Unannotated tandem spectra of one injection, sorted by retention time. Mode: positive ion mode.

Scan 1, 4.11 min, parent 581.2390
m/z|Int.
110.076|31
163.086|31
169.059|51
242.145|42
263.139|51
283.150|46
296.070|37
308.158|36
337.210|42
351.195|51
361.009|85
370.216|34
373.129|37
393.213|39
422.098|39
453.736|47
469.139|43
509.229|36
563.249|100
564.267|59
564.282|58
566.184|32

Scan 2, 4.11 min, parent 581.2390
m/z|Int.
112.119|100
182.131|94
221.111|39
241.112|54
245.075|44
278.070|38
319.088|46
327.213|65
341.164|51
345.071|56
365.130|39
379.173|48
411.206|48
437.199|72
437.845|59
473.900|51
484.216|55
493.167|76
502.280|52
514.208|39
535.747|61
563.282|44

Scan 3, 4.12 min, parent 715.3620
m/z|Int.
116.069|74
133.085|50
292.073|52
305.133|44
342.102|47
360.096|59
367.081|62
372.221|67
384.157|100
399.156|52
463.251|52
472.156|56
475.079|42
500.071|68
517.732|64
577.234|42
599.127|48
599.225|44
606.236|53
642.140|42
654.239|44
675.252|56

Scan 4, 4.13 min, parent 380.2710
m/z|Int.
74.059|16
91.055|12
95.087|15
125.031|12
238.105|12
242.220|13
260.245|15
290.251|18
297.094|12
301.187|17
308.264|13
326.270|96
344.281|100
344.298|19
345.290|25
362.195|22
362.211|64
362.286|58
362.306|58
363.180|14
363.199|15
363.235|17

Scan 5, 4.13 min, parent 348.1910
m/z|Int.
79.056|16
80.049|11
112.111|11
114.094|15
120.082|10
123.054|12
129.058|21
188.024|10
213.015|10
244.048|10
247.103|24
248.127|39
248.185|11
261.108|14
261.129|13
262.179|17
266.138|81
266.150|100
266.182|11
267.131|13
267.149|11
274.152|14

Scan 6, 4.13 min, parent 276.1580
m/z|Int.
70.071|5
78.982|6
100.112|5
103.060|4
106.063|6
107.076|9
131.083|5
148.109|8
148.118|10
149.122|4
150.052|6
176.041|5
176.106|95
177.104|24
178.050|20
180.081|16
193.113|5
194.115|98
194.124|100
195.114|21
214.130|9
223.142|4

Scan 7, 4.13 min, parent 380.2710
m/z|Int.
74.058|31
95.087|28
104.070|13
104.075|15
112.115|16
143.124|15
149.020|15
252.170|13
274.070|14
280.084|14
308.252|34
308.264|31
326.269|100
327.273|12
344.277|64
344.291|35
346.135|16
362.196|18
362.278|15
362.294|30
362.309|14
363.185|13

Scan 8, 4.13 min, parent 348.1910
m/z|Int.
94.066|13
95.090|13
127.004|10
139.075|16
149.023|14
185.060|11
202.097|20
215.024|13
220.135|22
222.118|20
229.144|15
240.206|11
248.132|37
249.119|15
259.052|16
265.176|26
266.138|65
266.150|100
267.142|14
279.186|14
288.182|16
302.151|11

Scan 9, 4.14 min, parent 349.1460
m/z|Int.
95.050|18
112.110|24
129.078|43
132.107|21
135.115|23
149.023|100
151.058|32
156.038|24
207.068|43
210.159|24
221.127|31
221.152|20
223.086|19
224.163|20
233.103|28
248.133|49
249.122|28
268.145|32
268.160|33
275.189|20
291.123|24
322.260|29

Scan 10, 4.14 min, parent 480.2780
m/z|Int.
140.068|55
149.028|78
205.023|87
218.126|67
240.127|63
250.117|76
262.039|95
262.111|87
268.140|55
279.131|61
280.175|64
323.115|63
349.236|100
352.259|90
375.120|79
377.209|73
404.301|57
419.199|63
435.285|79
436.235|66
445.082|61
463.249|87

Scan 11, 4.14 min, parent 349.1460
m/z|Int.
112.113|25
113.062|51
126.099|24
149.023|100
149.033|29
159.092|21
170.059|36
193.145|22
204.979|28
206.045|22
206.084|26
207.069|27
223.133|20
252.027|24
266.143|61
266.843|21
267.132|50
267.148|53
304.095|27
304.182|23
308.129|28
326.294|22

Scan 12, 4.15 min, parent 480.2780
m/z|Int.
133.082|95
135.087|63
149.027|73
195.147|100
203.131|69
207.066|92
251.056|73
271.118|100
281.147|66
286.064|65
292.178|60
321.152|60
345.779|61
365.124|99
369.160|58
398.190|65
399.143|60
416.148|63
420.212|61
463.206|76
463.244|75
463.287|73

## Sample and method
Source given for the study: cover crops
Study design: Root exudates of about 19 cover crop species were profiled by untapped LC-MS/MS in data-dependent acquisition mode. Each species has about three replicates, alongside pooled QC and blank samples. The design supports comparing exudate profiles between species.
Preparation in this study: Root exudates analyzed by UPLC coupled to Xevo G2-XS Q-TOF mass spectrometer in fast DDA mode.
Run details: material: root exudate
Dataset: CoverCrop RootExudates LCMS/MS DDA
MassIVE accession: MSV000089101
